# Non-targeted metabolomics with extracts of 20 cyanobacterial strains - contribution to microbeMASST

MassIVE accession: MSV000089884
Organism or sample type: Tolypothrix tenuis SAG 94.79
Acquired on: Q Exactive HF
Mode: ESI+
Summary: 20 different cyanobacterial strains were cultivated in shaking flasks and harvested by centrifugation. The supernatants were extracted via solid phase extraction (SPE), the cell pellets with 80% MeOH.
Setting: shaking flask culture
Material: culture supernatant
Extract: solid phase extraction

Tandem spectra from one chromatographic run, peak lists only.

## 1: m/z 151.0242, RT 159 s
# mz	rel_int
151.0244	100.0
95.0860	52.2
109.0649	50.1
81.0705	41.1
105.0701	40.8
107.0859	36.5
109.1009	33.1
123.0805	32.7
123.1162	17.4
62.9187	17.2
117.9666	17.2
146.0982	15.9
75.0523	15.7

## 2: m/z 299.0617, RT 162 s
# mz	rel_int
299.0613	100.0
283.0303	14.4
220.9877	12.5
285.0298	11.7
123.0807	9.1
86.0972	9.0
281.0511	7.3
91.0579	6.9
97.8689	5.3
171.1003	5.1
268.9971	5.0
115.8618	4.6
79.1058	4.6
147.8481	4.2

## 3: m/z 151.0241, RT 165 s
# mz	rel_int
151.0242	100.0
109.0648	72.2
81.0702	54.1
95.0857	54.1
123.0808	51.1
117.9664	41.4
105.0701	39.7
107.0858	39.5
53.0058	25.7
63.0362	24.7
65.0087	22.5

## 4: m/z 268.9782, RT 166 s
# mz	rel_int
268.9778	100.0
224.2276	5.4
86.0969	4.3
120.0806	3.4
101.9181	3.0
178.7869	2.5

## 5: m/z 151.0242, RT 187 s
# mz	rel_int
151.0241	100.0
123.0805	72.9
109.0649	63.6
81.0704	50.8
95.0859	47.9
107.0854	40.0
109.1012	39.2
123.1168	36.8
128.0187	31.7
87.0266	30.4
67.0549	30.2
73.0473	29.1
105.0698	28.1
133.1011	26.5

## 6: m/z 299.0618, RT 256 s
# mz	rel_int
299.0616	100.0
86.0970	19.6
283.0302	15.2
285.0308	11.7
110.0720	8.7
72.0815	7.8
136.0754	7.7
268.9994	7.3
146.0081	6.6
156.0771	6.5
91.0578	6.3
131.9901	6.2
73.0474	5.8
222.1793	5.6

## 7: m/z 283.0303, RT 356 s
# mz	rel_int
268.9779	100.0
266.9979	11.3
217.8988	8.5
95.0859	5.0
81.0705	4.6
217.8731	4.6
85.0653	4.1
123.0808	3.9
97.0654	3.9
269.0093	3.5
107.0862	3.3
69.0707	3.1
109.1012	3.0
111.0810	2.9

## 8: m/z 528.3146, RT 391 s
# mz	rel_int
528.3176	100.0
349.1381	15.0
152.1069	10.6
244.0796	8.9
86.0968	8.8
303.3321	6.3
325.2352	6.0
70.0655	5.8
317.1153	5.7
226.0681	5.6
432.1237	4.7
61.8959	3.8

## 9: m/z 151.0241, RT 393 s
# mz	rel_int
109.0651	100.0
81.0703	91.9
109.1016	86.0
95.0861	85.2
93.0700	79.0
151.0240	66.3
123.0804	63.0
105.0696	61.9
123.1167	46.5
133.1007	42.1
107.0860	40.3
95.0492	34.0
91.0547	32.5
79.0545	31.7

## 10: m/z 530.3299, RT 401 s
# mz	rel_int
530.3330	100.0
126.0551	15.0
74.0970	11.0
204.0868	7.4
138.0543	7.1
121.1237	5.3
188.9151	5.2
84.0445	4.9
307.6892	4.7
255.7343	4.0

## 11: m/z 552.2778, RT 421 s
# mz	rel_int
552.2756	100.0
126.0554	12.6
244.0789	9.8
349.1970	9.8
226.0690	8.3
74.0971	7.8
224.0537	6.8
204.0867	6.0
321.1587	5.8
303.1898	5.4
138.0555	5.1
303.3287	4.6
331.1862	4.4
467.9118	4.4

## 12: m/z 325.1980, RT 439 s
# mz	rel_int
325.1964	100.0
307.1881	18.8
81.0703	16.2
123.0806	14.2
95.0859	10.2
109.1011	10.1
121.1014	9.5
224.2591	8.4
224.2819	8.0
179.1064	7.4
133.1024	7.2
144.0642	7.2

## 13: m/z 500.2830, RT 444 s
# mz	rel_int
500.2814	100.0
380.2391	11.6
74.0969	11.4
226.0679	7.9
89.0603	7.4
303.3115	6.9
244.0784	4.0
139.8233	3.9
118.1479	3.5

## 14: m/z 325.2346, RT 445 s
# mz	rel_int
325.2349	100.0
219.9094	13.3
123.0808	8.1
95.0859	6.0
81.0705	6.0
97.0654	5.8
109.1018	5.7
111.0803	5.1
57.0342	4.8
171.1177	4.3
178.8512	4.2
93.0696	4.0

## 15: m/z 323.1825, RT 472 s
# mz	rel_int
323.1820	100.0
219.1660	11.3
123.0800	7.1
81.0703	6.0
69.0704	5.3
95.0857	3.8
93.0700	3.7
214.1758	3.4
261.2090	3.3
137.0954	3.0

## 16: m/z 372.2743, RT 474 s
# mz	rel_int
74.0970	100.0
91.0579	27.7
286.0101	15.1
73.0474	15.0
285.0087	10.0
57.0706	7.7
211.7713	4.5
90.0645	4.4
241.2838	4.4
53.0591	4.2
185.8141	4.0

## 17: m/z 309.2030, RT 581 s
# mz	rel_int
309.2038	100.0
59.0498	13.1
95.0862	10.5
107.0858	9.5
135.1172	9.4
123.0804	7.9
109.1015	7.5
93.0703	6.9
69.0705	6.6
121.1008	6.5
57.0342	6.4
133.1009	6.2
151.0745	5.7
286.0938	5.4

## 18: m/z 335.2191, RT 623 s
# mz	rel_int
335.2191	100.0
217.9642	17.5
217.9389	13.0
303.3421	8.6
277.1784	7.0
200.2117	6.6
109.1011	6.2
111.0810	5.1
53.9148	4.7

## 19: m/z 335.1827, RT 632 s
# mz	rel_int
335.1813	100.0
317.1720	11.2
224.2708	9.5
109.1012	8.1
123.0802	7.6
137.0956	6.2
107.0861	6.0
318.3179	5.8
80.9025	5.5

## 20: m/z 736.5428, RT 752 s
# mz	rel_int
74.0970	100.0
57.0705	11.8
495.2649	10.4
439.1997	6.2
551.3273	6.0
383.1443	5.0
303.3463	4.1
278.1566	3.5
649.2056	3.4
95.9795	3.3
468.0944	3.2

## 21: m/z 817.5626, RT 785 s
# mz	rel_int
539.2651	100.0
538.2575	33.8
817.5624	33.4
465.2293	9.9
451.2133	9.8
495.2735	4.2
466.2340	4.1
477.2632	4.1
74.0969	4.0
91.0578	3.9
59.9168	3.8
510.2279	3.7
421.2394	3.5
437.1970	3.0

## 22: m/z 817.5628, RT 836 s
# mz	rel_int
539.2650	100.0
538.2582	30.1
817.5630	29.8
465.2289	11.8
451.2104	11.0
217.1971	7.9
74.0970	5.5
495.2742	4.0
59.9169	3.9
477.2650	3.7
466.2360	3.7
510.2228	3.2
523.2330	3.1
421.2424	2.9

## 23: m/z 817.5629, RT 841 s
# mz	rel_int
539.2654	100.0
538.2572	30.4
817.5618	29.1
451.2136	12.2
465.2281	12.1
495.2746	7.2
74.0970	6.3
510.2247	4.2
477.2616	3.7
59.9167	3.6
437.1976	3.2
466.2349	2.8
91.0578	2.8
521.2524	2.8

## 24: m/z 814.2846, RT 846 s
# mz	rel_int
74.0970	100.0
57.0705	13.8
303.3202	8.8
285.2674	5.5

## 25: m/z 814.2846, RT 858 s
# mz	rel_int
74.0971	100.0
57.0707	10.9
768.7581	5.8
114.9845	4.9

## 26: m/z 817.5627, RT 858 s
# mz	rel_int
539.2654	100.0
538.2567	32.5
817.5609	27.7
451.2117	11.8
465.2283	11.0
74.0971	7.6
495.2742	5.5
477.2637	4.5
466.2344	4.0
91.0576	3.7
521.2536	3.7
510.2237	3.5
59.9167	3.5
437.1965	3.4

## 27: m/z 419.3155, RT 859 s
# mz	rel_int
71.0862	100.0
149.0234	92.9
57.0706	58.3
85.1017	56.6
217.1830	16.3
303.3233	9.9
217.2083	6.7
213.9838	3.9
88.1132	3.5

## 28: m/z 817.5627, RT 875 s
# mz	rel_int
539.2654	100.0
817.5624	31.7
538.2578	29.3
451.2133	13.4
465.2290	12.1
466.2354	6.6
495.2740	6.1
510.2260	5.2
74.0971	5.0
477.2640	4.8
437.1970	4.1
59.9170	3.9
521.2574	3.7
421.2383	3.6

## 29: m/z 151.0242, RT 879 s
# mz	rel_int
151.0246	100.0
128.0193	90.5
109.1014	85.4
95.0860	81.8
109.0649	79.9
107.0859	51.4
81.0700	50.7
146.0304	46.5
100.0252	44.0
67.0547	40.4
58.9970	39.9

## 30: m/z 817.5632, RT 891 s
# mz	rel_int
539.2657	100.0
538.2573	30.4
817.5639	30.0
451.2151	12.6
465.2303	12.3
74.0970	7.5
495.2770	5.3
510.2237	5.3
466.2326	5.2
437.1947	4.6
539.1724	4.5
477.2641	4.2
521.2552	4.2
59.9172	3.7

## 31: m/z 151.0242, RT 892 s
# mz	rel_int
128.0194	100.0
151.0246	98.0
109.0649	82.0
81.0704	63.9
95.0858	62.7
123.0804	60.6
146.0300	47.9
93.0372	35.8
67.0549	35.1
118.0349	32.4

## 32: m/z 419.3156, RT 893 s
# mz	rel_int
71.0862	100.0
149.0234	95.0
85.1018	54.5
57.0705	45.5

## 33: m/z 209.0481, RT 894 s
# mz	rel_int
203.9380	100.0
209.0476	90.3
101.9564	85.3

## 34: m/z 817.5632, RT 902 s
# mz	rel_int
539.2657	100.0
817.5615	45.5
538.2563	34.5
465.2291	10.6
451.2137	9.4
74.0971	7.3
477.2661	4.2
59.9172	4.0
591.4917	3.8
521.2560	3.2
466.2375	2.8
57.0707	2.8
510.2273	2.6
495.2758	2.5

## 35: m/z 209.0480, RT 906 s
# mz	rel_int
164.5298	100.0
203.9375	98.5
89.8981	83.6

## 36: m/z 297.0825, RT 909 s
# mz	rel_int
283.0310	100.0
267.0000	39.0
91.0577	31.0
73.0475	23.7
224.2366	22.9

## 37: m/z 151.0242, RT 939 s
# mz	rel_int
151.0249	100.0
128.0194	75.6
100.0246	40.6
87.0925	39.9
123.0803	36.4
146.0306	33.9
118.0346	31.6
109.0643	30.7
109.1010	30.6
109.9027	28.2
105.0698	27.3
148.9770	25.3
105.0041	25.1

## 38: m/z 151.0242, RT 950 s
# mz	rel_int
151.0244	100.0
128.0191	73.2
100.0245	34.6
81.0704	33.8
146.0300	30.6
117.9659	28.4
95.0859	27.2
133.0648	27.1
118.0349	26.0
113.9636	25.2
65.0233	24.9
109.0644	22.9
109.1007	22.4

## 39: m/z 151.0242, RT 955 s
# mz	rel_int
151.0244	100.0
128.0196	58.3
109.0651	50.3
116.9666	40.1
123.0807	38.6
117.9666	38.4
140.9817	31.8
81.0704	30.1
95.0863	27.7
109.9034	26.9
133.1026	24.1
77.9774	23.2
148.0878	22.4
121.8390	21.9

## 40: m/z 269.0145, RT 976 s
# mz	rel_int
91.0579	100.0
73.0470	56.6
93.0540	27.7
266.9956	26.7
230.9964	26.7
254.9591	20.6
228.9980	18.1
75.0441	17.0
162.1923	15.7
157.0601	14.7

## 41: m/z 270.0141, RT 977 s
# mz	rel_int
91.0578	100.0
224.2217	73.4
53.0303	56.9

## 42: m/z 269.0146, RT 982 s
# mz	rel_int
91.0579	100.0
73.0474	94.1
220.9604	55.5
93.0540	49.2
230.9967	39.9
266.9944	38.6
75.0438	29.1
254.9811	22.3
70.0019	20.1
170.8916	19.3
52.0119	17.9

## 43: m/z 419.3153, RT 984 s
# mz	rel_int
71.0862	100.0
149.0235	86.9
57.0706	47.9
85.1019	45.1
217.9541	12.5
303.3085	3.9
294.7848	3.8
108.0622	3.8
249.8951	3.7
155.1023	3.4

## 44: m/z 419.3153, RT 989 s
# mz	rel_int
71.0862	100.0
149.0234	89.7
57.0705	46.7
85.1019	36.0
217.9541	19.4
217.9804	10.5
385.8934	5.5
142.9217	5.5
122.0050	4.9

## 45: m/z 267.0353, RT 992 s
# mz	rel_int
91.0579	100.0
73.0474	90.8
229.0013	30.8
252.9832	25.7
265.0192	17.3
267.0353	16.9
227.0216	11.9
240.9467	6.9
247.0119	6.5
225.0432	5.3
251.0035	4.4
250.9711	3.9
248.9898	3.8
192.9824	3.7

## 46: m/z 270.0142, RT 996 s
# mz	rel_int
268.0010	100.0
198.2035	93.2
224.2165	86.9
104.8549	84.3
92.9105	83.7
120.8371	81.6
243.2754	79.4
226.0585	73.4
73.0474	72.7

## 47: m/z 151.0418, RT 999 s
# mz	rel_int
95.0858	100.0
109.0648	84.9
81.0703	67.0
151.0407	56.3
105.0705	49.4

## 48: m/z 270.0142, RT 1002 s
# mz	rel_int
220.1750	100.0
91.0577	91.1
73.0471	79.0
267.9996	63.1

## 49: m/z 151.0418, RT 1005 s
# mz	rel_int
151.0414	100.0
95.0859	84.7
109.0651	76.8
81.0705	74.8
91.0581	45.3
73.0472	42.6
109.1014	41.4
93.0546	38.6
105.0700	37.2
123.0809	33.0
67.0548	32.4
100.9358	29.1
109.0104	27.3
100.9555	27.2

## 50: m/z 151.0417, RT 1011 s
# mz	rel_int
151.0414	100.0
81.0704	71.9
109.1015	60.7
95.0859	58.8
91.0578	42.8
93.0548	42.1
123.0807	39.6
105.0704	35.4
67.0548	33.3
95.0495	30.7
100.9989	30.6
123.0443	29.0

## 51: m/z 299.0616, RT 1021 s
# mz	rel_int
285.0279	100.0
268.9969	43.2
73.0476	28.3
283.0510	23.2
230.8511	19.7

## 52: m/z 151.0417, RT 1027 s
# mz	rel_int
151.0414	100.0
95.0858	53.6
93.0547	50.3
91.0580	39.3
109.1015	35.9
81.0702	34.7
75.0442	33.4
109.0652	33.2
93.0367	28.0
67.0548	23.4
123.0809	21.3
95.0497	20.8
75.0268	20.4

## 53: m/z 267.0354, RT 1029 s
# mz	rel_int
91.0579	100.0
73.0474	97.0
229.0016	36.2
252.9833	28.7
267.0349	24.8
265.0195	19.9
227.0223	11.1
247.0125	8.6
251.0042	7.1
225.0422	6.3
211.0268	6.1
240.9457	6.0
75.0267	2.9
250.9721	2.4

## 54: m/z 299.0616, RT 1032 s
# mz	rel_int
285.0281	100.0
268.9976	22.6
299.0627	21.4
151.1744	14.5

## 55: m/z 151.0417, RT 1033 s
# mz	rel_int
151.0414	100.0
109.0650	66.8
91.0574	62.6
95.0858	61.6
105.0702	48.0
81.0702	39.6
73.0473	37.7
109.1015	33.8
75.0440	33.7
93.0548	31.3
75.0267	30.2
123.0810	26.6
95.0339	21.0
67.0545	20.8

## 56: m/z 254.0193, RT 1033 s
# mz	rel_int
91.0578	100.0
73.0475	95.0
230.0004	65.0
74.0469	41.1
252.0046	40.3
92.0569	38.1
229.0005	25.3
226.0427	22.7
56.9368	18.9
50.9608	18.4
239.9334	17.9
239.9680	17.8
138.0964	16.7

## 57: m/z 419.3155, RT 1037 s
# mz	rel_int
71.0862	100.0
149.0232	72.9
85.1018	47.0
57.0706	44.0

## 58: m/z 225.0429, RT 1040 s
# mz	rel_int
225.0426	100.0
211.0088	3.3
91.0576	3.1
73.0472	2.3
93.0545	1.9
209.0308	1.7
207.0333	1.7
209.0106	1.4
75.0441	1.2

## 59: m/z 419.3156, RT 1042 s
# mz	rel_int
71.0862	100.0
149.0235	94.9
57.0706	56.9
85.1018	48.6
312.2250	5.1
224.1627	5.0
356.8535	4.7
203.7875	4.0

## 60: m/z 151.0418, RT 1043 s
# mz	rel_int
151.0421	100.0
95.0858	40.2
81.0707	35.8
109.1012	28.8
91.0580	25.8
93.0545	23.3
123.1170	22.5
109.0649	21.3
135.0092	19.3
73.0473	19.2
75.0269	18.8
105.0704	18.1
125.1027	16.2
123.0443	14.4

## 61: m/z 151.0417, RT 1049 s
# mz	rel_int
151.0418	100.0
95.0858	72.3
91.0577	57.8
109.1012	52.6
93.0544	49.7
81.0704	45.7
109.0647	41.3
73.0474	35.5
77.0237	28.7
123.0806	27.8
95.0337	24.3
95.0497	23.5
105.0704	22.7
93.0369	22.3

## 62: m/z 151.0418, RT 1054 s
# mz	rel_int
151.0415	100.0
95.0857	83.8
109.1013	56.7
109.0653	52.4
93.0544	52.3
91.0576	49.9
81.0704	45.3
73.0475	36.2
75.0442	35.0
100.9356	34.4
123.0804	32.0
77.0236	31.0
67.0548	30.4
105.0703	28.9

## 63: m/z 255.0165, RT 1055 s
# mz	rel_int
91.0579	100.0
73.0474	94.2
217.8538	89.2
230.9992	64.2
255.0137	42.6
217.8289	42.1
93.0547	33.0
75.0444	26.8
252.9998	26.3

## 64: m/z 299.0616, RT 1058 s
# mz	rel_int
285.0286	100.0
268.9977	31.5
73.0475	24.6
65.8874	17.6

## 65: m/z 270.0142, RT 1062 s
# mz	rel_int
267.9973	100.0
73.0471	93.5
91.0576	56.9
59.0739	42.5

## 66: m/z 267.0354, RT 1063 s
# mz	rel_int
91.0578	100.0
73.0474	95.8
229.0015	34.3
252.9830	25.2
265.0195	20.9
267.0347	20.3
227.0220	9.6
211.0276	6.4
247.0117	6.2
251.0044	6.1
225.0427	5.1
240.9467	5.0
248.9877	3.5
250.9685	3.0

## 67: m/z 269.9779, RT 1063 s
# mz	rel_int
269.9759	100.0
73.0470	7.4
255.9590	5.4
267.9973	5.1
93.0544	3.4
91.0568	2.8
231.9974	2.8

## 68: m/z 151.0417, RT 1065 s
# mz	rel_int
151.0420	100.0
95.0861	66.6
109.0651	55.3
93.0548	52.9
81.0703	43.6
73.0475	36.5
109.1014	34.9
105.0703	34.5
67.0549	30.6
91.0583	29.5
75.0443	27.8
123.0803	21.6
107.0857	19.6
133.1336	17.4

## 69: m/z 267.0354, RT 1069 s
# mz	rel_int
91.0578	100.0
73.0474	98.4
229.0014	42.8
252.9833	30.5
267.0353	23.5
265.0197	22.0
227.0223	10.7
251.0050	10.0
211.0269	7.5
247.0118	7.1
225.0434	6.1
240.9465	6.1
248.9903	4.3
250.9689	3.4

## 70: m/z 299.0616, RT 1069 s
# mz	rel_int
285.0298	100.0
91.0579	28.8
73.0472	28.6
268.9987	28.4
224.2115	16.1

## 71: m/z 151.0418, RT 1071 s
# mz	rel_int
151.0419	100.0
95.0861	70.7
75.0443	50.3
73.0473	48.6
81.0706	44.0
109.1013	39.2
105.0704	38.2
93.0545	37.1
75.0269	23.4
109.0655	22.9
69.0203	20.5

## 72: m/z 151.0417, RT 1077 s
# mz	rel_int
151.0402	100.0
95.0858	73.2
109.1011	51.5
109.0651	48.5
91.0576	46.3
73.0471	43.6
75.0442	41.8
67.0548	41.5
81.0702	41.5
93.0544	36.2
75.0265	35.8
105.0698	27.4
90.8955	24.1
69.0244	19.9

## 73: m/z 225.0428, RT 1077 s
# mz	rel_int
225.0426	100.0
91.0582	3.5
209.0305	2.5
211.0082	2.4
73.0473	2.3
207.0327	2.0
209.0113	1.9
93.0545	1.8
75.0442	1.5
223.2428	1.0

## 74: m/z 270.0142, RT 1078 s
# mz	rel_int
267.9964	100.0
220.1852	93.8
91.0574	63.2
73.0471	52.7
255.9607	44.2
211.7854	35.6
231.9969	34.2
92.8589	33.0
81.0603	31.1

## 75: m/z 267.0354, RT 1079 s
# mz	rel_int
91.0579	100.0
73.0474	99.8
229.0014	39.8
252.9829	28.0
265.0196	22.9
267.0354	21.8
227.0220	13.1
251.0028	7.8
225.0428	6.5
211.0266	6.4
247.0130	6.1
240.9471	5.9
250.9703	5.1
248.9903	4.0
